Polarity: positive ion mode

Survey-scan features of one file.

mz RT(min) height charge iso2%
112.023 18.43 6.1e0 - -
254.872 18.43 6.1e0 - -
509.738 18.46 4.1e0 - -
102.018 18.46 3.0e0 - -
376.792 18.46 3.0e0 - -
118.947 18.47 2.6e1 - -
230.885 18.48 3.0e0 - -
363.798 18.49 1.1e1 - -
235.880 18.49 1.0e1 - -
125.966 18.49 5.1e0 - -
408.798 18.50 2.3e1 1 -
156.966 18.50 1.1e1 - -
336.858 18.50 6.7e0 - -
102.018 18.50 3.0e0 - -
159.970 18.51 2.9e1 - -
112.959 18.51 1.1e1 - -
155.985 18.51 4.4e0 - -
128.041 18.52 2.0e0 - -
276.900 18.53 1.4e1 - -
146.943 18.54 1.1e1 - -
158.004 18.54 8.5e0 - -
100.513 18.54 7.1e0 - -
139.028 18.54 6.1e0 - -
102.093 18.54 6.1e0 - -
236.941 18.54 4.1e0 - -
171.156 18.54 3.0e0 - -
193.923 18.56 1.3e1 - -
142.713 18.56 3.0e0 - -
154.999 18.57 1.1e1 - -
275.894 18.58 7.1e0 - -
116.977 18.58 4.1e0 - -
139.966 18.59 3.6e1 - -
160.971 18.59 3.0e0 - -
118.945 18.60 3.6e1 - -
142.968 18.60 3.4e1 - -
287.899 18.61 1.4e1 - -
131.935 18.64 3.0e0 - -
135.950 18.65 2.4e1 - -
139.029 18.65 6.1e0 - -
101.046 18.66 3.0e0 - -
102.094 18.68 6.1e0 - -
131.935 18.68 3.0e0 - -
363.808 18.70 6.8e0 - -
186.961 18.70 3.8e1 - -
142.964 18.71 3.2e1 - -
107.952 18.71 1.2e1 - -
262.865 18.72 1.0e1 - -
159.973 18.74 2.3e1 - -
143.959 18.75 2.5e1 - -
246.868 18.75 1.8e1 - -
193.920 18.76 1.1e1 - -
131.969 18.76 7.1e0 - -
130.012 18.76 5.1e0 - -
102.015 18.76 4.1e0 - -
198.909 18.76 2.0e0 - -
185.991 18.76 6.1e0 - -
112.953 18.78 8.1e0 - -
129.961 18.78 5.1e0 - -
260.872 18.78 4.9e0 - -
102.100 18.79 4.1e0 - -
100.933 18.80 9.4e0 - -
115.972 18.80 8.1e0 - -
195.922 18.80 7.1e0 - -
262.869 18.81 7.5e0 - -
184.987 18.82 1.2e1 - -
185.986 18.85 3.0e0 - -
208.947 18.85 3.0e0 - -
139.967 18.86 2.4e1 - -
135.947 18.86 2.4e1 - -
118.945 18.87 3.8e1 - -
263.878 18.87 1.6e1 - -
100.936 18.87 1.0e1 - -
101.967 18.87 4.1e0 - -
136.957 18.87 4.1e0 - -
102.095 18.87 3.0e0 - -
145.935 18.88 3.8e1 - -
142.966 18.88 2.7e1 - -
163.947 18.88 1.8e1 - -
241.894 18.88 1.2e1 - -
143.963 18.89 4.0e1 - -
114.969 18.89 1.5e1 - -
156.972 18.89 7.1e0 - -
124.953 18.89 3.0e0 - -
195.913 18.90 8.1e0 - -
338.823 18.90 2.0e0 - -
107.955 18.91 1.7e1 - -
297.092 18.91 6.1e0 - -
146.941 18.92 1.7e1 - -
116.949 18.92 5.1e0 - -
128.953 18.93 3.8e1 - -
139.968 18.93 2.1e1 - -
453.795 18.94 7.1e0 - -
157.993 18.94 5.1e0 - -
179.072 18.94 5.1e0 - -
145.933 18.97 3.5e1 - -
258.888 18.98 1.5e1 - -
118.945 18.98 3.9e1 - -
124.951 18.98 3.0e0 - -
156.971 19.00 5.9e0 - -
287.899 19.00 5.1e0 - -
259.881 19.00 3.0e0 - -
111.972 19.01 4.8e0 - -
117.939 19.03 3.9e1 - -
130.970 19.03 3.6e1 - -
467.800 19.04 2.0e0 - -
116.944 19.05 5.1e0 - -
128.957 19.06 3.6e1 - -
195.920 19.07 9.1e0 - -
111.030 19.07 4.1e0 - -
102.090 19.08 4.1e0 - -
100.933 19.09 1.1e1 - -
145.933 19.10 3.7e1 - -
471.822 19.10 4.1e0 - -
107.956 19.11 1.3e1 - -
246.876 19.11 9.9e0 - -
159.971 19.12 1.2e1 - -
260.874 19.12 3.0e0 - -
258.892 19.13 1.4e1 - -
171.150 19.13 3.0e0 - -
135.950 19.14 2.1e1 - -
107.952 19.14 1.8e1 - -
111.974 19.14 5.6e0 - -
186.960 19.16 2.3e1 - -
155.001 19.17 3.0e0 - -
163.947 19.18 1.6e1 - -
129.953 19.19 4.1e0 - -
158.015 19.20 6.1e0 - -
106.994 19.20 5.1e0 - -
117.939 19.22 3.4e1 - -
143.964 19.22 2.6e1 - -
101.044 19.22 3.0e0 - -
145.934 19.23 3.9e1 - -
146.938 19.23 1.1e1 - -
304.896 19.23 7.1e0 - -
241.895 19.26 5.5e0 - -
101.973 19.30 6.1e0 - -
102.089 19.31 3.0e0 - -
135.948 19.32 2.7e1 - -
195.908 19.32 7.9e0 - -
151.078 19.32 3.0e0 - -
117.938 19.33 3.1e1 - -
371.321 19.35 3.0e0 - -
146.947 19.36 1.4e1 - -
142.967 19.36 1.5e1 - -
235.875 19.36 5.1e0 - -
100.930 19.38 5.6e0 - -
139.971 19.39 1.2e1 - -
128.957 19.40 3.6e1 - -
186.960 19.40 2.7e1 - -
195.914 19.40 5.1e0 - -
137.962 19.42 4.1e0 - -
130.014 19.42 6.1e0 - -
258.885 19.43 1.4e1 - -
112.961 19.44 7.1e0 - -
100.934 19.45 5.3e0 - -
142.962 19.46 1.4e1 - -
155.006 19.46 6.9e0 - -
130.967 19.47 2.7e1 - -
102.012 19.47 4.1e0 - -
139.025 19.47 3.0e0 - -
